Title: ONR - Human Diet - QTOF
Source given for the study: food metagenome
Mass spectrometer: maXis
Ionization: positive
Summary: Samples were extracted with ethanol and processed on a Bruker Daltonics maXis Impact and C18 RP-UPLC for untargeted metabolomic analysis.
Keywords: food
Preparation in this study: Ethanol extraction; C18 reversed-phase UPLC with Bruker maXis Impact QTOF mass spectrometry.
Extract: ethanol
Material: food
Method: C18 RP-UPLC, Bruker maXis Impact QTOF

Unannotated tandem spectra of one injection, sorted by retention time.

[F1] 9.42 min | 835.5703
         M/Z          int
      95.087            4
     123.117            3
     135.115            2
     137.133            3
     146.981            4
     184.073           14
     239.237            5
     263.167            3
     263.234            2
     306.278            3
     311.294            2
     313.275            2
     337.276            3
     538.308            2
     573.490            2
     575.502           45
     576.510           23
     577.508            4
     721.472            2
     780.549            4
     833.545            4
     835.575          100

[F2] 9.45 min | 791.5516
         M/Z          int
     125.001            2
     184.073          100
     185.076            8
     186.078            2
     605.547            3
     788.618            4
     789.618            3
     791.550           44

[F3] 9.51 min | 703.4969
         M/Z          int
     181.121            2
     184.075           10
     197.076            2
     306.283            2
     339.290            3
     602.522            4
     603.538            3
     699.969            2
     701.535            2
     703.498          100

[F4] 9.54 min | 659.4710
         M/Z          int
     184.073           12
     423.323            3
     659.470          100

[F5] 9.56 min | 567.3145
         M/Z          int
     133.098            1
     165.092            1
     171.116            1
     182.087            1
     195.102            1
     221.154            2
     239.051            1
     281.294            1
     282.280            1
     284.297            3
     310.311            2
     311.295            2
     312.327            1
     329.087            1
     423.273            3
     495.293           35
     496.297           11
     564.608            1
     565.386            1
     567.314          100

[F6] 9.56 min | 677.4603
         M/Z          int
     111.120            2
     184.074            3
     184.890            1
     339.179            3
     576.515            4
     675.439            2
     677.460          100

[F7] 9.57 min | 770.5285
         M/Z          int
      86.097            3
     125.001            3
     146.986            2
     184.073          100
     185.076            6
     195.003            3
     261.222            4
     313.274            4
     314.279            3
     335.257            6
     337.274           11
     339.292            4
     423.307            6
     433.233           21
     434.239            3
     439.223            7
     457.234           23
     458.244            7
     599.500            7
     767.466            7
     768.484            4
     770.526           17

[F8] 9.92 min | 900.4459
         M/Z          int
     104.108            5
     146.982            4
     184.075            5
     289.987            5
     303.987            5
     305.981          100
     306.981           19
     307.988            3
     481.233            2
     500.315            3
     523.321            3
     540.304            2
     598.495            3
     615.434            3
     622.222            3
     631.430            2
     798.508            3
     800.512            2
     900.444           42

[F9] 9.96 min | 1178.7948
         M/Z          int
     146.981            8
     184.074          100
     185.076            5
     595.471            3
     617.452           17
     618.459            5
     741.446           16
     742.450            8
     743.455            2
     778.538           31
     779.543           16
     780.543            5
     800.520           44
     801.523           23
     802.529            6

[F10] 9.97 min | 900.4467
         M/Z          int
      86.096            3
     104.108            5
     146.983            4
     206.102            3
     246.909            3
     289.989            5
     303.991            6
     305.981          100
     306.983           16
     307.979            4
     595.477            4
     597.489            9
     598.494            3
     631.434            4
     739.431            3
     755.424            2
     798.502            3
     799.511            3
     898.446            3
     900.446           48

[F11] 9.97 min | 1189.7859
         M/Z          int
      86.096            4
     146.982           18
     184.073            8
     500.315            3
     595.463            4
     596.478            4
     617.456           27
     618.457           14
     741.448           32
     742.451           12
     743.454            4
     778.544            4
     800.521          100
     801.522           49
     802.529           14
     803.529            5

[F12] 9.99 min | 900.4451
         M/Z          int
      86.097            3
     104.107            4
     146.981            2
     184.076            3
     289.985            3
     303.987            6
     305.981          100
     306.985           13
     307.981            5
     595.342            3
     597.487            4
     598.490            3
     615.435            3
     616.448            4
     631.432            3
     739.429            3
     740.436            3
     755.427            2
     798.500            2
     882.436            2
     898.455            3
     900.444           46

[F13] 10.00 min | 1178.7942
         M/Z          int
      86.097            2
     146.982            6
     184.074          100
     185.078            6
     595.470            4
     617.455           12
     618.462            5
     619.462            2
     741.441           15
     742.451            6
     778.539           29
     779.540           15
     780.554            3
     800.520           47
     801.522           17
     802.527            5
     803.524            2

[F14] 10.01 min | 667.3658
         M/Z          int
     184.073            3
     311.295            3
     401.107            2
     451.300            1
     523.327            4
     524.330            2
     595.346           26
     596.348           12
     597.351            2
     598.364            1
     664.476            1
     665.444            1
     665.505            1
     667.367          100

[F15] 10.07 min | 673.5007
         M/Z          int
      86.096            3
     124.998            3
     184.074          100
     185.080            5
     256.266            3
     337.235            6
     337.273            3
     391.248            2
     393.251            3
     494.495            5
     575.503            4
     576.506            4
     670.375            4
     670.472            4
     671.485           30
     673.501           73

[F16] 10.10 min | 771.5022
         M/Z          int
     124.998            1
     184.073           46
     185.077            2
     337.277            1
     433.237            1
     471.297            1
     491.264            4
     493.279           10
     494.280            3
     519.293            7
     520.298            2
     521.305            2
     597.486            2
     598.498            1
     769.487            2
     771.501          100

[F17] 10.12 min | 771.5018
         M/Z          int
     125.000            3
     184.074          100
     185.077            4
     313.276            2
     337.273            4
     433.234            4
     457.234            4
     491.259            8
     492.271            2
     493.276            6
     519.292            3
     521.303            4
     597.483            3
     769.490            9
     771.501           83

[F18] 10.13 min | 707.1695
         M/Z          int
      81.069            5
     184.073           12
     185.079            5
     231.214            5
     265.225            5
     267.003            5
     285.006            6
     339.285            7
     355.075            6
     356.069            7
     357.068            9
     571.472           22
     705.465            8
     705.512           15
     707.168          100

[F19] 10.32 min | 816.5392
         M/Z          int
     110.060            8
     121.103            3
     135.116            3
     146.081            3
     184.073           89
     185.077            7
     208.036           13
     239.241            2
     240.238            2
     313.270            3
     535.289            3
     573.489          100
     574.491           31
     575.500            8
     651.463            2
     780.518           10
     781.518            4
     813.515           14
     814.516           11

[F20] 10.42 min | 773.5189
         M/Z          int
     184.074          100
     185.077            3
     493.278            8
     495.292            4
     519.292            2
     521.308            3
     773.519           69

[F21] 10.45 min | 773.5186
         M/Z          int
      86.097            2
     184.074          100
     185.078            3
     491.262            3
     495.295            3
     773.519           37

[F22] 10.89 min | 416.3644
         M/Z          int
     122.074            3
     123.080            4
     135.080            4
     150.068           21
     151.076          100
     152.081           15
     163.074            2
     164.084            5
     177.090            6
     191.107           27
     192.110            2
     205.119            3
     416.365           29

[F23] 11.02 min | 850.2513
         M/Z          int
      73.048            5
     223.064           19
     225.044            7
     266.999            9
     281.052           17
     285.010           16
     297.083            7
     299.062           23
     300.063            6
     341.021           15
     355.070          100
     356.071           26
     357.070           17
     359.030           28
     360.028            5
     371.101           36
     372.104           14
     373.091            5
     429.089           19
     430.091           10
     431.088            6
     445.121           13

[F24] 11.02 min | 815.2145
         M/Z          int
     147.065           11
     149.046           27
     167.057            9
     221.084           25
     225.044           15
     239.094           26
     266.997           10
     281.052           33
     282.053            8
     283.048            8
     285.010           17
     299.061           48
     300.060           13
     341.019            9
     355.070          100
     356.073           34
     357.069           16
     359.028           20
     360.028            9
     415.037           13
     416.038            7
     575.503           13

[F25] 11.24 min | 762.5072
         M/Z          int
      97.100            7
     120.968           22
     164.009           69
     181.084            6
     184.077           17
     337.271            8
     439.228            8
     457.234          100
     458.238           32
     459.252           26
     599.503           40
     600.508           20
     621.483           43
     622.489           20
     623.506           30
     624.500           11
     625.516           13
     639.495            7
     719.456           21
     720.478           10
     760.472            8
     762.500           54

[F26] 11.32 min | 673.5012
         M/Z          int
     123.041            5
     211.202            6
     319.225           30
     320.229            6
     321.237            6
     353.271            5
     355.287           12
     407.315            5
     445.290           14
     475.340            5
     575.503            5
     577.523            6
     585.448           14
     586.452            7
     587.466           10
     670.405            6
     671.585            5
     673.498          100

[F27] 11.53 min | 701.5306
         M/Z          int
      83.088            6
     123.041            6
     184.070            8
     291.191            9
     299.068            5
     317.207           19
     319.224            8
     409.331            5
     443.276           14
     445.293            6
     500.313            6
     561.487           13
     563.430            6
     588.467            5
     601.520           11
     611.459            9
     612.464            6
     613.484            7
     698.484            8
     699.518          100
     701.534           83

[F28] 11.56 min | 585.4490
         M/Z          int
     115.965            2
     117.959            2
     123.042            2
     175.072            1
     363.177            2
     529.391            4
     530.393            4
     558.018            4
     583.265            1
     583.298            2
     585.450          100

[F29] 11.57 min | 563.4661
         M/Z          int
     153.055           10
     191.106           11
     209.117          100
     210.122           10
     219.102            8
     223.094            5
     237.112           64
     238.115           18
     262.254            4
     282.276           10
     293.175            7
     310.311           11
     453.392           13
     560.404            4
     560.519            6
     561.331            5
     561.393           20

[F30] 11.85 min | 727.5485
         M/Z          int
     319.226            4
     445.294            2
     639.486            2
     685.436          100
     686.440           44
     687.445           12
     727.548           39
